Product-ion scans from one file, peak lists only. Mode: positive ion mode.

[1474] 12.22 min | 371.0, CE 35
strong (>30%): 243.0 260.6
medium (5-30%): 220.9 240.9 268.8 283.7 296.9 308.1 311.0 314.0 315.0 326.8 331.1 342.8 353.1 355.1 369.0 371.0

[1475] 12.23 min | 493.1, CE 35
strong (>30%): 307.1 365.1
medium (5-30%): 345.0 363.0 366.1 383.9 418.8 428.6 430.3 433.0 435.8 437.9 448.1 472.7 475.0 476.1 484.1 493.1

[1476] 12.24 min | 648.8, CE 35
strong (>30%): 556.8 630.5 636.5
medium (5-30%): 475.0 480.3 498.2 498.9 520.1 521.0 555.8 567.7 574.1 574.9 584.0 631.3 632.1 639.2 640.1

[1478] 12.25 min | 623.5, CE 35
strong (>30%): 495.0 605.4 606.5
medium (5-30%): 235.1 263.1 274.3 307.0 326.3 332.2 344.3 350.2 361.3 403.1 431.1 434.9
weak (<5%): 343.4 420.4 614.0

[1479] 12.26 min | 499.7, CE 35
strong (>30%): 315.0 369.2 370.9 371.9 389.9 425.3 426.1 435.9 481.3 482.3 485.9 489.9 490.8 491.6 499.9
medium (5-30%): 388.8 442.8 455.9

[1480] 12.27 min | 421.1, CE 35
strong (>30%): 307.0 330.9 346.9 403.0 420.8
medium (5-30%): 210.2 271.0 288.3 293.1 329.0 364.9 376.9 378.0 392.8 394.8 404.2 411.5 412.5

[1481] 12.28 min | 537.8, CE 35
strong (>30%): 352.9 409.0 409.9 427.8 473.9 519.5 520.3 529.2
medium (5-30%): 388.0 410.9 462.8 463.9 474.8 476.8 478.2 482.8 528.2 538.0

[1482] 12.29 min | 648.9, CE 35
strong (>30%): 557.0 630.5 636.5
medium (5-30%): 411.1 436.9 463.6 475.1 498.2 520.2 521.0 555.7 567.7 574.1 574.8 584.1 631.4 639.2 640.0

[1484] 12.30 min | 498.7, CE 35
strong (>30%): 489.8 490.6
medium (5-30%): 314.0 349.0 370.3 371.0 388.3 388.9 424.8 434.4 435.2 436.0 439.3 442.3 452.4 453.3 480.1 481.1

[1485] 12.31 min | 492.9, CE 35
strong (>30%): 307.0 365.0 418.8
medium (5-30%): 308.1 342.7 345.0 362.9 364.0 372.9 382.5 401.0 428.8 433.1 448.0 472.9 474.3 475.1 484.1

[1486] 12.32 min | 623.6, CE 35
strong (>30%): 495.1 605.5 606.5
medium (5-30%): 263.1 307.0 321.3 326.2 332.1 344.3 350.3 403.2 431.2 435.0 613.9
weak (<5%): 235.2 274.3 361.3 604.9

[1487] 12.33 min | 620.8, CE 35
strong (>30%): 602.4 603.2 611.6
medium (5-30%): 355.2 373.4 390.3 408.1 428.3 436.3 456.3 483.7 492.2 493.1 543.1 546.8 549.3 551.9 556.4

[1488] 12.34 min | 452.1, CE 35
strong (>30%): 325.0 342.7 362.0
medium (5-30%): 241.1 324.2 341.9 345.8 359.8 377.9 379.9 387.9 391.8 396.0 408.0 433.4 434.3 442.7 444.0

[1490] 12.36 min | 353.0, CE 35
strong (>30%): 224.7 289.0 296.9
medium (5-30%): 202.0 216.0 225.8 226.9 242.8 243.8 244.8 262.9 297.9 309.0 314.9 334.4 335.1 337.4 352.8

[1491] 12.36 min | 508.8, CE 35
strong (>30%): 345.0 381.0 434.9
medium (5-30%): 214.8 232.5 297.0 307.0 358.8 398.9 416.2 434.0 440.9 490.4 491.2 491.9 499.8 500.6 508.7

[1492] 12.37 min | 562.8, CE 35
strong (>30%): 554.0
medium (5-30%): 435.0 501.7 545.3
weak (<5%): 395.5 413.0 452.8 490.0 544.3 553.0

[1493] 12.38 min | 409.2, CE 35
strong (>30%): 351.8 408.9
medium (5-30%): 207.8 258.8 281.0 281.9 294.3 299.1 335.0 341.1 344.6 345.8 365.0 371.0 381.1 391.1 392.1 400.5

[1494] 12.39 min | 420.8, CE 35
strong (>30%): 207.9 234.7 293.1 307.0 330.3 331.0 346.0 347.0 356.8 360.9 365.0 376.1 377.0 392.4 393.0 402.0 403.1 411.9

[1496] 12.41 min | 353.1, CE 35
strong (>30%): 224.8 226.8 289.1 296.9
medium (5-30%): 201.9 207.8 216.0 225.8 229.1 242.7 243.8 244.7 278.8 295.9 311.9 315.0 334.9 352.9

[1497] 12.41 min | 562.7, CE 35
strong (>30%): 553.9
medium (5-30%): 435.0 501.7 544.8 545.6 554.6
weak (<5%): 317.4 395.5 412.9 449.1 452.9 480.7 489.0 489.9 498.3 499.1

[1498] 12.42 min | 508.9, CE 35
strong (>30%): 434.9
medium (5-30%): 214.8 345.1 359.0 380.9 398.8 490.7 491.4 499.7 500.6
weak (<5%): 232.6 297.0 307.0 376.4 414.9 436.5 445.0 508.8

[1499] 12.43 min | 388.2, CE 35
strong (>30%): 243.9 258.0 259.9 260.8 277.7 303.0 312.1 314.0 314.9 324.9 329.2 332.9 342.8 360.0 360.8 370.1 379.8 387.9

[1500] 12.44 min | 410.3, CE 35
strong (>30%): 207.8 294.2 351.8 392.3
medium (5-30%): 261.0 281.9 299.9 335.9 336.8 338.8 345.7 350.7 352.8 354.5 368.8 393.1 401.6 409.9

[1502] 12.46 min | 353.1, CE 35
strong (>30%): 224.7 226.9 242.6 288.9 296.9 334.8
medium (5-30%): 202.0 207.9 225.9 244.6 262.8 278.8 295.6 311.8 314.5 324.8 336.0 352.8

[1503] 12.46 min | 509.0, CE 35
strong (>30%): 345.1 380.9 435.0 490.9
medium (5-30%): 214.8 232.6 296.8 314.3 359.0 374.5 398.8 433.9 441.1 491.9 499.6 500.6
weak (<5%): 307.2 465.0

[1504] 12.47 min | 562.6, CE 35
strong (>30%): 553.8
medium (5-30%): 435.1 545.3 554.5
weak (<5%): 413.1 480.6 490.1 501.8 544.3 553.1

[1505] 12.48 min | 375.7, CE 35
strong (>30%): 307.0 311.0
medium (5-30%): 224.0 238.0 240.0 241.9 249.0 270.0 282.9 301.0 308.1 312.1 328.7 330.0 346.7 357.0 358.2
weak (<5%): 331.0

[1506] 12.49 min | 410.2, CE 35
strong (>30%): 294.2
medium (5-30%): 147.0 207.8 276.2 351.6 391.4 392.2
weak (<5%): 129.2 295.0 299.6 336.0 355.0 365.7 368.7 393.2 400.6 401.6 409.8

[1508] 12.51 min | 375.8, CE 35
strong (>30%): 307.1 311.1
medium (5-30%): 223.9 238.0 240.0 241.8 249.1 255.9 269.8 283.0 285.0 301.0 308.1 312.1 328.8 329.9 346.7 357.3

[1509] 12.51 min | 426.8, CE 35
strong (>30%): 214.9 240.9
medium (5-30%): 232.8 258.7 297.1 298.0 299.0 345.1
weak (<5%): 241.9 307.0 308.1 315.6 316.8 353.0 359.0 381.2 408.2 409.1

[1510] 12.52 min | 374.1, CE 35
strong (>30%): 244.0 247.0 288.7 310.9 328.9 346.0 346.9 373.8
medium (5-30%): 243.0 245.9 260.4 261.9 298.0 300.0 318.0 330.1 356.1 356.9

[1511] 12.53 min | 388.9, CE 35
strong (>30%): 315.0 329.0 388.8
medium (5-30%): 260.4 261.1 307.1 312.1 321.3 325.1 331.2 332.9 344.9 351.0 361.0 370.3 371.0 379.0 379.8

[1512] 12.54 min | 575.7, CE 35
strong (>30%): 307.0 308.1 390.9 558.1
medium (5-30%): 290.1 434.6 447.0 448.1 454.9 501.0 501.9 511.3 515.7 534.7 557.4 558.9 566.1 566.9

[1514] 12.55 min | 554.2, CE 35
strong (>30%): 413.5 544.9 545.5
medium (5-30%): 227.1 325.2 340.2 340.9 404.2 405.1 425.8 426.9 448.9 471.4 490.0 490.9 517.8 535.7 536.8

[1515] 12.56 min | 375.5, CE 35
strong (>30%): 307.1 311.0
medium (5-30%): 223.9 237.9 240.1 241.8 247.0 249.1 269.9 283.0 301.0 308.0 312.1 328.7 330.0 346.6 347.8
weak (<5%): 244.9

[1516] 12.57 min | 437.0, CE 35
strong (>30%): 345.0
medium (5-30%): 309.1
weak (<5%): 362.9 408.8

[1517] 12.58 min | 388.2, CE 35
strong (>30%): 243.0 243.8 258.0 259.9 261.0 277.9 295.4 315.0 325.1 328.9 333.0 342.5 343.2 359.9 360.8 370.0 370.8 388.0

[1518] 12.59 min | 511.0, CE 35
strong (>30%): 501.7
medium (5-30%): 307.2 317.4 345.0 361.0 382.9 395.2 396.0 400.2 428.3 436.4 446.7 452.8 453.6 492.1 493.1 502.4 510.8

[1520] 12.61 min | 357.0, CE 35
strong (>30%): 238.9 242.9 252.0 270.0 282.8 284.0 356.8
medium (5-30%): 228.9 246.9 264.6 285.9 286.8 299.1 312.3 316.9 328.2 328.9 338.3

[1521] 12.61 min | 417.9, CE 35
strong (>30%): 175.0 176.0 343.0 353.8 399.3 400.3 409.1 417.7
medium (5-30%): 231.8 255.2 288.9 289.9 291.0 345.0 347.0 358.0 401.2 407.9

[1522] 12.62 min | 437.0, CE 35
strong (>30%): 345.0
medium (5-30%): 309.0
weak (<5%): 362.7 408.8

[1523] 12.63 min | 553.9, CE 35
strong (>30%): 413.5 545.2
medium (5-30%): 227.1 325.3 340.3 355.4 369.1 404.3 405.0 426.3 471.4 479.7 490.0 493.2 536.1
weak (<5%): 440.2 449.1 535.3

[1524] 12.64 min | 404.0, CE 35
strong (>30%): 219.0 257.2 275.2 275.9 285.0 293.2 311.2 329.1 339.1 343.8 349.1 360.0 361.3 377.1 385.4 386.1 404.0
medium (5-30%): 289.2

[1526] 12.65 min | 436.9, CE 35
strong (>30%): 345.0
medium (5-30%): 309.0
weak (<5%): 307.0 362.9

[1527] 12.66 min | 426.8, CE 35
strong (>30%): 240.9
medium (5-30%): 214.9 232.5 258.7 297.9 298.8 345.0
weak (<5%): 241.9 296.8 306.9 315.3 316.0 351.9 352.9 359.0 381.0 408.2 409.1

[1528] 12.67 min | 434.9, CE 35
strong (>30%): 307.0

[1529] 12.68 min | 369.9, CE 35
strong (>30%): 307.0 351.8
medium (5-30%): 242.0 243.0 260.7 295.2 295.9 311.9 312.9 313.9 314.9 325.1 330.9 352.4 353.1 357.7 363.3 369.6

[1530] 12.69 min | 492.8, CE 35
strong (>30%): 307.0 364.0 364.9 418.7 475.1
medium (5-30%): 343.0 345.0 358.9 362.8 373.0 382.9 428.4 433.0 449.6 473.0 474.3 490.7 492.8

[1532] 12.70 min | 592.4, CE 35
strong (>30%): 408.2 574.3
medium (5-30%): 234.1 321.1 341.1 355.2 372.4 373.2 390.3 410.2 411.2 428.2 446.3 465.0 520.4 521.3 582.8 583.4

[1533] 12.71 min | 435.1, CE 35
strong (>30%): 307.0
weak (<5%): 378.7

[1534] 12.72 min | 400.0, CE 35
strong (>30%): 214.7 232.6 272.1 325.9
medium (5-30%): 226.8 250.0 271.2 289.8 296.9 313.0 314.9 332.0 342.3 344.9 357.0 362.8 382.0 385.2

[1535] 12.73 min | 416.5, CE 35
strong (>30%): 175.1
medium (5-30%): 202.1 204.8 216.1 230.9 242.1 250.2 254.1 289.0 342.0 343.0 344.7 346.2 358.0 363.2 387.7 398.2 399.4

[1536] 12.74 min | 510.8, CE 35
strong (>30%): 345.0 383.1 493.4 501.4 502.1
medium (5-30%): 307.1 317.4 346.7 360.9 382.4 395.3 400.8 436.0 437.0 447.0 452.8 453.6 492.5

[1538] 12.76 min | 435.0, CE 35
strong (>30%): 307.0

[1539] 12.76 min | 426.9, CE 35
strong (>30%): 214.9 232.6 240.8 298.9 345.0
medium (5-30%): 241.9 258.8 296.8 298.0 307.0 316.7 352.9 359.0 363.3 370.6 407.2 409.2 410.2

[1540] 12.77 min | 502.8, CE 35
strong (>30%): 372.9 375.0 429.0
medium (5-30%): 307.0 352.9 374.3 390.6 392.2 392.9 428.2 438.9 446.7 459.1 484.1 485.0 486.2 494.6 503.0

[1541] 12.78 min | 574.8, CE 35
strong (>30%): 307.1 447.1 501.0 557.9
medium (5-30%): 389.9 424.9 434.5 454.9 457.0 483.0 500.3 510.9 518.7 556.0 557.0 565.4 566.0 566.9

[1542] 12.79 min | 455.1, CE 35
strong (>30%): 243.0 269.9
medium (5-30%): 243.8 260.8 287.6 327.0 344.9 380.8 387.0 398.9 437.1 454.8
weak (<5%): 186.9 345.9 391.9 394.7 438.2 446.2

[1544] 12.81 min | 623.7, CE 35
strong (>30%): 495.1 605.5 606.5
medium (5-30%): 235.1 263.2 307.1 326.2 332.2 344.3 350.3 403.2 431.2 435.0
weak (<5%): 274.3 321.2 343.4 361.3 563.4

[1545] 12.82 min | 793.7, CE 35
strong (>30%): 608.9 665.5 666.7 718.7 719.6 775.7
medium (5-30%): 619.3 625.8 626.8 642.8 644.1 659.8 672.8 701.0 721.2 729.8 733.9 776.4

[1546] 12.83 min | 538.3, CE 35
strong (>30%): 410.0 410.9 428.9 463.8 478.2 519.4 520.6
medium (5-30%): 351.7 352.8 388.1 407.8 427.6 465.0 475.0 481.8 483.0 492.9 494.8

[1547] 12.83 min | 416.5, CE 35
strong (>30%): 175.1 399.4
medium (5-30%): 202.1 204.9 216.0 230.9 242.0 249.8 254.1 288.0 341.9 343.0 352.9 353.9 359.9 363.4 388.0 398.2

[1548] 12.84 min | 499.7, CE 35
strong (>30%): 289.1 315.0 349.2 371.0 372.1 373.3 425.3 426.1 436.0 437.0 439.0 481.3 482.1 483.2 490.1 491.2
medium (5-30%): 389.1 390.8

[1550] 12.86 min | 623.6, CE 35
strong (>30%): 605.4 606.5
medium (5-30%): 235.1 263.0 274.2 307.1 326.2 332.2 344.3 350.3 403.3 431.2 434.9 495.1 614.2
weak (<5%): 321.2 420.4 563.3

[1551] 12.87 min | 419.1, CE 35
strong (>30%): 206.9 207.9 242.9 262.2 291.0 307.1 329.0 344.9 351.1 378.6 400.4 401.4 410.0
medium (5-30%): 215.0 289.0 308.7 363.1 406.8

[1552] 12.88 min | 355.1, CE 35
strong (>30%): 167.9 226.9
medium (5-30%): 185.8 227.9 244.7 245.8 284.9 296.8
weak (<5%): 149.9 181.9 267.1 294.7 297.9 299.1 313.9 337.0 338.0 354.9

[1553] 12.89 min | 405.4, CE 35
strong (>30%): 289.0 345.1 346.1 359.9
medium (5-30%): 294.5 331.1 331.9 341.8 349.1 351.7 361.9 377.0 377.8 386.4 387.0 387.9 395.7 397.0

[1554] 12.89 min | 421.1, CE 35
strong (>30%): 307.1 329.0 331.0 347.0 365.0 376.8 392.8 402.6 403.2 411.5 421.0
medium (5-30%): 208.8 292.9 308.9 352.9 356.5 357.3 394.5

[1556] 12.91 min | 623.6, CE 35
strong (>30%): 495.1 605.5 606.5
medium (5-30%): 235.2 263.2 274.3 307.2 326.2 332.2 344.3 350.2 361.3 403.3 431.2 435.0
weak (<5%): 257.3 343.4 613.9

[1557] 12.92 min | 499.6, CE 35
strong (>30%): 314.8 370.9 372.1 388.5 389.5 425.0 426.0 436.1 481.0 482.0 490.2 491.5
medium (5-30%): 349.0 368.9 372.9 435.3 483.0 484.5

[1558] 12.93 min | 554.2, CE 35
strong (>30%): 413.5 545.1
medium (5-30%): 227.1 340.5 355.2 369.0 404.2 404.9 425.8 426.8 439.9 471.4 479.7 480.7 490.1 535.7 536.6 546.0

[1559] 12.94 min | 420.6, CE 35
strong (>30%): 208.0
medium (5-30%): 125.9 235.0 292.0 306.8 331.0 345.3 346.0 352.8 356.0 365.0 377.0 378.7 392.5 402.2 403.0 411.3 420.8

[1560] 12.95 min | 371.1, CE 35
strong (>30%): 242.9
medium (5-30%): 221.0 241.0 260.7 268.8 283.9 296.9 308.1 311.0 314.0 314.9 353.0 354.0 369.1
weak (<5%): 243.9 259.8 342.8 355.2

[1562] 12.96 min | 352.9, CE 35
strong (>30%): 224.8 242.8 289.1 296.8
medium (5-30%): 207.8 225.8 226.9 229.0 243.8 244.8 284.9 309.1 314.8 324.9 332.9 334.9 342.9 352.8
